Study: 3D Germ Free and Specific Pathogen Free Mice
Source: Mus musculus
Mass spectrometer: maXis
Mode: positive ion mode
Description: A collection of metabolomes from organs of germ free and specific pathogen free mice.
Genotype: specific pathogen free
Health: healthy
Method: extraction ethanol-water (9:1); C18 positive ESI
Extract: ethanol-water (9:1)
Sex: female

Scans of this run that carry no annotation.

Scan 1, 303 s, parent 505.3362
140.075: 0.14
179.007: 0.12
198.030: 0.13
238.005: 0.11
253.089: 0.13
260.001: 0.13
305.094: 0.12
393.235: 0.12
419.230: 0.11
505.337: 1.00

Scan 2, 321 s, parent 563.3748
84.083: 0.19
140.076: 0.31
270.069: 0.16
307.076: 0.18
339.223: 0.14
347.159: 0.15
435.241: 0.15
463.962: 0.17
478.174: 0.16
563.374: 1.00

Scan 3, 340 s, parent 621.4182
112.090: 0.12
118.095: 0.14
121.101: 0.11
129.107: 0.11
213.113: 0.12
227.006: 0.11
403.375: 0.13
582.915: 0.11
603.896: 0.11
621.419: 1.00

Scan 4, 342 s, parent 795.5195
325.026: 0.06
367.239: 0.07
405.221: 0.06
407.236: 0.10
408.239: 0.06
409.254: 1.00
410.260: 0.26
411.259: 0.09
427.205: 0.07
431.234: 0.07

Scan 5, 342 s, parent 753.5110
349.299: 0.07
365.228: 0.07
367.244: 0.27
368.249: 0.06
371.188: 0.07
405.222: 0.11
408.241: 0.05
409.257: 1.00
410.261: 0.19
411.260: 0.05

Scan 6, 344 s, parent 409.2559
107.050: 0.09
112.992: 0.09
117.076: 0.11
119.030: 0.10
130.087: 0.08
132.096: 0.09
143.091: 0.10
215.018: 0.09
283.033: 0.08
409.257: 1.00

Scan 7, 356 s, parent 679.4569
184.071: 0.18
233.179: 0.16
311.176: 0.14
381.087: 0.14
394.209: 0.13
395.204: 0.13
436.960: 0.13
511.173: 0.14
659.244: 0.13
679.459: 1.00

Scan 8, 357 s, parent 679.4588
121.062: 0.10
150.974: 0.11
184.070: 0.17
211.075: 0.10
293.195: 0.11
357.133: 0.10
368.152: 0.11
369.202: 0.15
487.051: 0.11
679.462: 1.00

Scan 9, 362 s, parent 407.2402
109.068: 0.14
129.082: 0.14
131.002: 0.16
136.007: 0.17
212.925: 0.14
216.133: 0.15
219.095: 0.15
239.046: 0.15
385.078: 0.15
407.239: 1.00

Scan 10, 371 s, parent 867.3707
184.071: 0.07
437.195: 0.20
438.197: 0.07
448.242: 0.08
449.246: 0.07
453.166: 1.00
454.168: 0.41
455.170: 0.09
455.244: 0.08
456.198: 0.07

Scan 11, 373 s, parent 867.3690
184.072: 0.12
407.238: 0.15
437.192: 0.35
453.165: 1.00
454.174: 0.21
455.172: 0.17
457.251: 0.17
459.081: 0.12
473.218: 0.13
754.036: 0.12

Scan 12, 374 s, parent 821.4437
407.239: 0.20
408.243: 0.07
433.252: 0.04
435.274: 0.07
437.192: 1.00
438.197: 0.24
439.204: 0.05

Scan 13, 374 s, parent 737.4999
109.103: 0.22
351.183: 0.17
357.201: 0.22
365.231: 0.24
367.179: 0.20
369.191: 0.48
370.196: 0.26
407.240: 0.34
437.191: 0.47
737.507: 1.00

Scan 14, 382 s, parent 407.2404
84.081: 0.11
159.080: 0.13
181.034: 0.11
183.970: 0.11
195.112: 0.13
197.080: 0.13
325.116: 0.13
333.183: 0.12
351.174: 0.15
407.241: 1.00

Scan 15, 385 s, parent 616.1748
135.118: 0.16
172.856: 0.17
242.293: 0.18
335.215: 0.27
369.209: 0.14
461.285: 0.15
557.162: 0.40
558.171: 0.18
577.007: 0.13
616.173: 1.00

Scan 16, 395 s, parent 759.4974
184.074: 0.05
389.229: 0.16
391.245: 1.00
392.248: 0.23
393.259: 0.11

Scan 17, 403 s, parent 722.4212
104.106: 0.15
184.073: 0.95
357.202: 0.23
383.217: 0.15
385.236: 0.16
389.185: 0.15
389.233: 0.16
391.245: 1.00
413.233: 0.22
415.242: 0.52

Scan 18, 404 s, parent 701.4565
184.072: 0.14
185.074: 0.04
341.287: 0.05
389.230: 0.17
391.160: 0.05
391.245: 1.00
392.247: 0.30
393.256: 0.10
395.274: 0.07

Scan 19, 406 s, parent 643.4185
72.038: 0.12
91.053: 0.10
121.102: 0.12
178.075: 0.12
184.073: 0.27
324.257: 0.10
333.201: 1.00
334.212: 0.13
337.227: 0.20
476.215: 0.11

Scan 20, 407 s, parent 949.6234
104.107: 0.13
184.074: 0.20
478.327: 0.05
496.340: 1.00
496.415: 0.08
497.343: 0.37
498.342: 0.10
499.341: 0.06
518.318: 0.09
519.321: 0.07

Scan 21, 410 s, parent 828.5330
104.106: 0.19
117.091: 0.22
184.075: 0.61
457.249: 0.15
459.252: 0.51
496.342: 0.17
518.319: 1.00
519.322: 0.86
520.332: 0.18
769.358: 0.16

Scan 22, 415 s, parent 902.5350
184.074: 1.00
185.079: 0.27
866.514: 0.09
869.483: 0.12
882.501: 0.09
884.517: 0.10
885.542: 0.09
898.511: 0.12
900.522: 0.28
902.525: 0.34

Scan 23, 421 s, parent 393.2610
79.053: 0.13
142.079: 0.13
149.017: 0.13
149.097: 0.16
171.118: 0.15
184.075: 0.20
261.070: 0.13
335.184: 0.14
356.911: 0.16
393.260: 1.00

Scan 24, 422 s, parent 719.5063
133.067: 0.07
184.074: 0.24
185.077: 0.04
349.235: 0.41
350.240: 0.12
391.245: 0.05
393.262: 1.00
394.264: 0.40
395.261: 0.07

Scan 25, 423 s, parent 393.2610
93.069: 0.09
105.071: 0.09
109.066: 0.10
124.978: 0.09
139.110: 0.08
174.103: 0.09
184.070: 0.08
267.153: 0.09
303.180: 0.09
393.261: 1.00

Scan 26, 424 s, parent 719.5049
184.074: 0.46
333.201: 0.07
349.234: 0.17
350.237: 0.11
393.260: 1.00
393.321: 0.07
394.265: 0.23
395.261: 0.05
702.413: 0.08
717.422: 0.06

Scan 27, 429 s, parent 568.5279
86.095: 0.09
125.002: 0.05
184.074: 0.33
204.011: 0.05
242.284: 1.00
243.287: 0.37
248.055: 0.05
278.231: 0.06
363.806: 0.05
393.275: 0.06

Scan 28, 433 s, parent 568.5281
61.045: 0.06
162.944: 0.05
167.072: 0.06
184.073: 0.83
185.080: 0.09
211.989: 0.06
242.283: 1.00
243.288: 0.35
297.068: 0.05
313.276: 0.06

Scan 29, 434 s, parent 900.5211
104.109: 0.06
184.073: 1.00
185.076: 0.13
309.152: 0.06
339.194: 0.08
478.330: 0.07
882.526: 0.12
896.460: 0.06
898.512: 0.07
900.524: 0.25

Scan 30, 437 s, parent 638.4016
106.091: 0.12
181.109: 0.08
184.075: 1.00
185.075: 0.20
277.216: 0.14
317.209: 0.40
341.208: 0.19
343.221: 0.10
349.231: 0.14
350.242: 0.09

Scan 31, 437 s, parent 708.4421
184.073: 1.00
186.076: 0.05
349.233: 0.08
658.405: 0.11
659.411: 0.10
660.406: 0.05

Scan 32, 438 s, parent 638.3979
86.098: 0.08
184.073: 1.00
198.080: 0.07
317.210: 0.30
318.212: 0.14
321.235: 0.08
343.220: 0.08
347.219: 0.09
349.233: 0.11
636.384: 0.08

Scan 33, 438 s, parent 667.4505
184.073: 0.61
317.210: 0.21
339.196: 0.17
341.206: 0.26
349.234: 1.00
350.238: 0.20
373.234: 0.33
374.240: 0.20
475.350: 0.20
476.342: 0.20

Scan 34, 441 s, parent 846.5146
184.074: 1.00
313.269: 0.09
341.304: 0.10
478.221: 0.11
546.354: 0.25
547.372: 0.10
548.299: 0.17
827.494: 0.09
844.510: 0.17
846.518: 0.08

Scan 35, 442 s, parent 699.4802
184.074: 0.77
194.084: 0.09
266.711: 0.11
341.302: 0.15
349.235: 0.90
350.240: 0.35
373.235: 1.00
374.237: 0.46
375.258: 0.09
515.335: 0.10

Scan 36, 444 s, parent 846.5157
184.073: 1.00
185.078: 0.10
313.274: 0.19
341.302: 0.09
504.310: 0.12
548.293: 0.13
824.462: 0.08
826.486: 0.08
844.490: 0.08
844.510: 0.08

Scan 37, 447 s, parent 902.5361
104.104: 0.14
184.073: 1.00
185.078: 0.09
546.354: 0.13
547.359: 0.09
704.402: 0.08
884.509: 0.09
899.512: 0.10
900.527: 0.11
902.544: 0.11

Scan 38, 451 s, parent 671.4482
184.072: 0.18
319.224: 0.06
345.200: 0.08
347.219: 1.00
348.224: 0.25
349.230: 0.10
351.248: 0.05
373.232: 0.12
374.238: 0.05
375.243: 0.07

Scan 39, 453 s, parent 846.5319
184.072: 1.00
256.179: 0.09
315.199: 0.13
338.184: 0.09
546.350: 0.09
547.353: 0.15
828.511: 0.10
831.555: 0.10
842.514: 0.08
846.538: 0.15

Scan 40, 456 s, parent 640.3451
184.074: 0.45
315.191: 0.17
319.224: 1.00
320.220: 0.17
341.208: 0.43
343.225: 0.25
347.219: 0.43
348.218: 0.15
455.336: 0.25
456.343: 0.17

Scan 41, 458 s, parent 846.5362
163.075: 0.05
184.073: 1.00
339.287: 0.06
341.314: 0.06
351.006: 0.05
547.359: 0.05
831.581: 0.05
842.490: 0.06
844.534: 0.13
846.531: 0.17

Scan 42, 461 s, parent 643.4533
184.072: 0.52
230.105: 0.07
267.127: 0.06
319.225: 0.77
320.226: 0.14
321.239: 0.05
341.306: 0.08
347.219: 1.00
348.225: 0.18
349.234: 0.06

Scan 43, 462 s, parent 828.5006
183.997: 0.06
184.074: 1.00
255.108: 0.07
313.270: 0.09
324.912: 0.06
447.363: 0.06
671.484: 0.10
810.502: 0.07
811.502: 0.06
826.481: 0.06

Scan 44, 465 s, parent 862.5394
125.007: 0.10
183.043: 0.07
184.073: 1.00
339.291: 0.08
669.460: 0.07
840.573: 0.08
844.527: 0.09
858.510: 0.07
860.533: 0.08
862.538: 0.28

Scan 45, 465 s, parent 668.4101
137.061: 0.33
184.074: 0.53
185.076: 0.26
319.226: 0.30
341.306: 0.18
347.220: 0.37
370.237: 0.19
375.245: 0.22
477.355: 1.00
478.362: 0.22

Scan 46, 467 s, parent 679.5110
184.074: 0.50
185.076: 0.10
194.111: 0.10
319.219: 0.10
341.302: 0.10
347.226: 0.13
348.224: 0.09
351.250: 1.00
352.255: 0.20
353.210: 0.15

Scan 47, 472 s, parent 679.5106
184.075: 0.15
348.225: 0.04
351.250: 1.00
352.252: 0.26
353.258: 0.04
497.361: 0.04
677.456: 0.05

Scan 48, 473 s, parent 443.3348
118.071: 0.06
142.129: 0.06
145.064: 0.06
155.083: 0.06
184.072: 0.11
185.047: 0.06
227.132: 0.06
297.235: 0.06
330.200: 0.06
443.332: 1.00

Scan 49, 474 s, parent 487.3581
133.037: 0.13
136.933: 0.11
157.100: 0.14
184.077: 0.14
185.102: 0.13
249.129: 0.12
259.040: 0.12
329.190: 0.14
443.227: 0.11
487.360: 1.00

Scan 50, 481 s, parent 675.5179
173.131: 0.11
184.073: 0.75
268.262: 0.12
321.239: 1.00
322.245: 0.46
323.243: 0.13
326.713: 0.14
377.266: 0.81
378.266: 0.21
489.346: 0.12

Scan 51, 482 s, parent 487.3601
91.059: 0.11
95.087: 0.12
108.098: 0.11
132.100: 0.09
136.071: 0.10
184.081: 0.09
190.127: 0.11
191.077: 0.09
278.227: 0.10
487.359: 1.00

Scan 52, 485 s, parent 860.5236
184.074: 1.00
185.077: 0.07
377.264: 0.23
378.278: 0.12
535.284: 0.10
824.505: 0.07
842.510: 0.13
843.512: 0.09
857.561: 0.12
858.588: 0.13

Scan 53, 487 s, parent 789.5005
80.950: 0.18
184.073: 1.00
185.077: 0.21
314.279: 0.18
377.266: 0.30
385.227: 0.15
435.226: 0.42
437.193: 0.19
629.480: 0.16
630.471: 0.14

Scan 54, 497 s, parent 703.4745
95.082: 0.14
104.126: 0.14
184.075: 1.00
184.100: 0.14
193.193: 0.14
210.117: 0.14
331.220: 0.28
335.214: 0.31
391.246: 0.14
703.473: 0.96

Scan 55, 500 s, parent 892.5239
184.074: 1.00
185.088: 0.15
340.311: 0.15
341.308: 0.17
477.355: 0.20
506.357: 0.16
705.497: 0.16
711.459: 0.17
890.541: 0.16
892.514: 0.22

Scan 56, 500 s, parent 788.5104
107.047: 0.11
184.073: 1.00
185.072: 0.11
186.081: 0.12
203.141: 0.12
313.275: 0.15
389.242: 0.12
410.138: 0.11
629.474: 0.17
649.506: 0.12

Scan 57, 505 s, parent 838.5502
180.890: 0.08
184.073: 1.00
185.076: 0.14
313.104: 0.08
391.282: 0.08
653.468: 0.11
777.457: 0.19
780.453: 0.09
835.532: 0.08
836.525: 0.18

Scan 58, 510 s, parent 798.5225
109.105: 0.06
184.037: 0.07
184.073: 1.00
185.078: 0.08
189.082: 0.06
201.184: 0.07
279.268: 0.07
637.472: 0.08
780.510: 0.13
796.514: 0.12

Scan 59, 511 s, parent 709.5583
184.071: 0.11
193.129: 0.07
350.215: 0.11
351.244: 0.08
353.266: 0.96
354.271: 0.37
379.283: 1.00
380.285: 0.26
381.290: 0.09
706.499: 0.07

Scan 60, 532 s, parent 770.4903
184.073: 1.00
185.079: 0.07
263.232: 0.06
314.272: 0.07
364.270: 0.08
384.934: 0.06
627.536: 0.13
628.543: 0.07
631.480: 0.08
756.513: 0.09

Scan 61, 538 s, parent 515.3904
135.046: 0.16
142.934: 0.13
235.131: 0.19
257.261: 0.13
283.300: 0.13
301.252: 0.15
385.278: 0.15
467.231: 0.13
486.893: 0.18
515.389: 1.00

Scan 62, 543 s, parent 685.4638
154.883: 0.15
240.965: 0.18
301.208: 0.16
317.206: 0.16
350.202: 0.16
373.230: 0.15
391.251: 0.20
622.323: 0.15
683.439: 0.19
685.460: 1.00

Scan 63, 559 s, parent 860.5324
86.098: 0.09
184.074: 1.00
185.076: 0.14
362.283: 0.08
389.236: 0.08
590.435: 0.08
659.552: 0.08
822.573: 0.12
842.561: 0.08
858.576: 0.14

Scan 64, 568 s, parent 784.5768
105.853: 0.06
124.997: 0.06
149.887: 0.07
184.074: 1.00
185.079: 0.18
186.081: 0.07
352.095: 0.06
623.504: 0.07
782.536: 0.06
784.573: 0.08

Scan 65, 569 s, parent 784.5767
86.098: 0.05
125.001: 0.05
139.077: 0.05
184.073: 1.00
185.074: 0.05
209.104: 0.05
306.293: 0.05
443.273: 0.05
603.532: 0.05
784.587: 0.11

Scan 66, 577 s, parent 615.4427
145.100: 0.13
213.151: 0.10
263.123: 0.10
274.177: 0.12
391.137: 0.12
419.963: 0.13
483.365: 0.14
611.884: 0.14
613.430: 0.11
615.443: 1.00

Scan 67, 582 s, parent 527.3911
127.080: 0.13
143.012: 0.12
151.013: 0.15
184.893: 0.11
247.110: 0.12
355.025: 0.12
435.274: 0.10
504.297: 0.13
525.364: 0.10
527.393: 1.00

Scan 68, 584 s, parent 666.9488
87.045: 0.84
145.087: 0.46
200.119: 0.42
203.127: 1.00
317.226: 0.30
319.207: 0.36
551.337: 0.36
609.413: 0.41
663.441: 0.46
664.464: 0.38

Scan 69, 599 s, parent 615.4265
99.083: 0.54
133.090: 0.60
157.121: 1.00
184.898: 0.53
186.076: 0.68
235.162: 0.66
239.123: 0.65
282.173: 0.56
498.968: 0.61
612.378: 0.70

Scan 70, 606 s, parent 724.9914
87.046: 0.51
200.125: 0.28
203.128: 0.30
215.147: 0.28
227.183: 0.38
260.864: 0.30
261.169: 0.33
423.293: 0.33
685.430: 0.98
686.440: 1.00

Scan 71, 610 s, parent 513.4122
95.088: 0.12
140.077: 0.10
153.141: 0.10
318.797: 0.16
343.133: 0.10
371.160: 0.11
379.037: 0.10
426.791: 0.11
452.799: 0.10
513.411: 1.00

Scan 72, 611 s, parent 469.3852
81.073: 0.16
183.105: 0.11
184.890: 0.11
192.950: 0.09
214.995: 0.12
254.248: 0.08
415.299: 0.10
452.249: 0.13
467.217: 0.08
469.384: 1.00

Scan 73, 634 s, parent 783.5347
87.043: 1.00
145.086: 0.46
200.122: 0.88
203.127: 0.88
216.926: 0.41
229.138: 0.54
258.158: 0.50
261.167: 0.56
287.178: 0.69
471.343: 0.41

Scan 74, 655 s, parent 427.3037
90.975: 0.08
134.032: 0.09
140.959: 0.08
287.000: 0.07
291.679: 0.08
299.251: 0.08
301.974: 0.07
302.987: 0.07
367.352: 0.07
427.304: 1.00

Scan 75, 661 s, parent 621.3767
216.923: 0.13
313.180: 1.00
314.182: 0.12
314.246: 0.16
316.086: 0.11
553.389: 0.42
554.391: 0.39
619.079: 0.14
619.364: 0.28
619.444: 0.20

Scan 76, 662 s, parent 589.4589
115.109: 0.06
135.007: 0.05
158.964: 0.06
185.093: 0.05
216.920: 0.07
349.856: 0.05
466.796: 0.05
563.332: 0.05
587.401: 0.06
587.548: 1.00

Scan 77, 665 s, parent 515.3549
94.873: 0.12
197.896: 0.11
226.911: 0.12
256.271: 0.12
332.915: 0.12
395.090: 0.11
469.312: 0.18
513.409: 0.13
513.652: 0.11
515.348: 1.00

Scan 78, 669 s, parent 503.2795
106.967: 0.14
135.006: 0.14
183.065: 0.16
184.889: 0.18
199.002: 0.16
279.316: 0.14
324.901: 0.16
357.200: 0.15
457.278: 0.30
503.278: 1.00

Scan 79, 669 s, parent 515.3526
176.062: 0.11
184.894: 0.19
210.936: 0.10
226.946: 0.11
236.948: 0.09
254.885: 0.12
283.253: 0.08
320.957: 0.09
513.517: 0.10
515.355: 1.00

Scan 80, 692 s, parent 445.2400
90.977: 0.12
218.939: 0.12
244.965: 0.12
284.137: 0.12
341.194: 0.23
399.242: 0.32
443.243: 0.14
443.304: 0.39
443.339: 0.16
445.237: 1.00

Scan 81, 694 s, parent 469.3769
134.015: 0.77
161.020: 0.96
162.910: 0.74
176.074: 0.77
200.944: 0.80
212.242: 1.00
233.910: 0.87
341.169: 0.77
360.351: 0.94
379.241: 0.74

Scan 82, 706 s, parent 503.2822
162.992: 0.12
181.948: 0.12
184.894: 0.12
216.926: 0.16
252.876: 0.14
316.090: 0.12
399.227: 0.11
399.301: 0.11
501.370: 0.20
503.279: 1.00

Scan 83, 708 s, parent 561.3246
135.003: 0.25
158.962: 0.38
341.816: 0.18
515.319: 0.29
536.366: 0.15
539.852: 0.19
559.316: 0.16
559.381: 0.78
559.514: 0.77
561.325: 1.00

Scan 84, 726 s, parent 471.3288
141.048: 0.15
142.939: 0.15
162.999: 0.14
173.024: 0.18
211.087: 0.16
226.956: 0.16
422.166: 0.16
428.261: 0.14
469.385: 0.28
471.330: 1.00

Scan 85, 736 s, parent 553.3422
89.060: 0.13
158.964: 0.20
216.927: 0.40
226.948: 0.23
478.856: 0.13
550.627: 1.00
550.701: 0.15
551.353: 0.14
551.631: 0.25
553.342: 0.14

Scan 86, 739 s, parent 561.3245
46.937: 0.15
188.934: 0.19
196.096: 0.13
283.273: 0.15
415.125: 0.12
515.314: 0.17
544.813: 0.12
559.374: 0.60
559.516: 1.00
561.322: 0.96

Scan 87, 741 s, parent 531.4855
80.948: 0.11
90.976: 0.26
158.966: 0.22
226.953: 0.17
230.102: 0.13
298.975: 0.12
420.916: 0.11
479.317: 0.11
489.076: 0.11
531.484: 1.00

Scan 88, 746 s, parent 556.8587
90.977: 0.82
158.966: 0.73
205.079: 0.61
216.926: 0.70
226.951: 1.00
239.144: 0.68
248.941: 0.60
268.994: 0.67
344.961: 0.60
457.752: 0.71

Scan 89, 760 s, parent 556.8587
117.097: 0.67
136.959: 0.58
159.973: 0.60
214.027: 0.60
216.924: 0.88
226.947: 1.00
333.013: 0.50
352.803: 0.62
554.518: 0.57
555.312: 0.54

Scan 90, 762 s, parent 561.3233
87.050: 0.12
90.980: 0.14
120.983: 0.12
158.964: 0.28
176.065: 0.16
216.920: 0.15
516.324: 0.13
559.381: 0.67
559.521: 1.00
561.325: 0.80

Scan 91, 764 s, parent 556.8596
80.948: 0.36
89.061: 0.39
96.922: 0.36
194.017: 0.35
216.921: 0.51
218.923: 0.51
226.949: 1.00
352.807: 0.45
554.351: 0.37
554.360: 0.34

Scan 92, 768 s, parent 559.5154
90.978: 0.13
158.963: 0.22
191.026: 0.13
216.935: 0.14
222.978: 0.15
242.225: 0.13
262.143: 0.18
372.168: 0.15
457.281: 0.17
559.516: 1.00

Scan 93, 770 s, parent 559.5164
80.948: 0.16
158.963: 0.25
162.996: 0.18
226.954: 0.16
299.144: 0.15
361.039: 0.15
424.931: 0.14
513.445: 0.14
515.317: 0.29
559.518: 1.00

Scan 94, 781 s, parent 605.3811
264.944: 0.09
343.037: 0.08
355.070: 0.08
537.392: 1.00
538.399: 0.25
539.387: 0.11
557.385: 0.08
602.484: 0.09
603.404: 0.23
605.380: 0.15

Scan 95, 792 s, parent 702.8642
90.975: 0.10
97.085: 0.07
158.965: 0.15
200.961: 0.06
226.952: 1.00
227.956: 0.06
294.941: 0.08
362.929: 0.22
430.913: 0.18
665.384: 0.06

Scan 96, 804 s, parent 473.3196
149.005: 0.16
160.006: 0.15
200.062: 0.91
201.067: 0.17
202.065: 0.29
339.270: 0.15
370.796: 0.16
373.250: 0.21
471.373: 0.17
473.320: 1.00

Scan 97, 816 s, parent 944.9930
234.236: 0.62
270.817: 0.62
278.901: 0.63
288.939: 0.69
789.465: 0.62
797.651: 0.68
800.894: 0.68
805.722: 0.65
929.783: 0.70
944.992: 1.00

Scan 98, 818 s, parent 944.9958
226.097: 0.39
277.025: 0.46
283.886: 0.39
290.936: 0.38
309.942: 0.38
424.837: 0.38
724.030: 0.65
767.172: 0.55
774.053: 0.42
944.989: 1.00
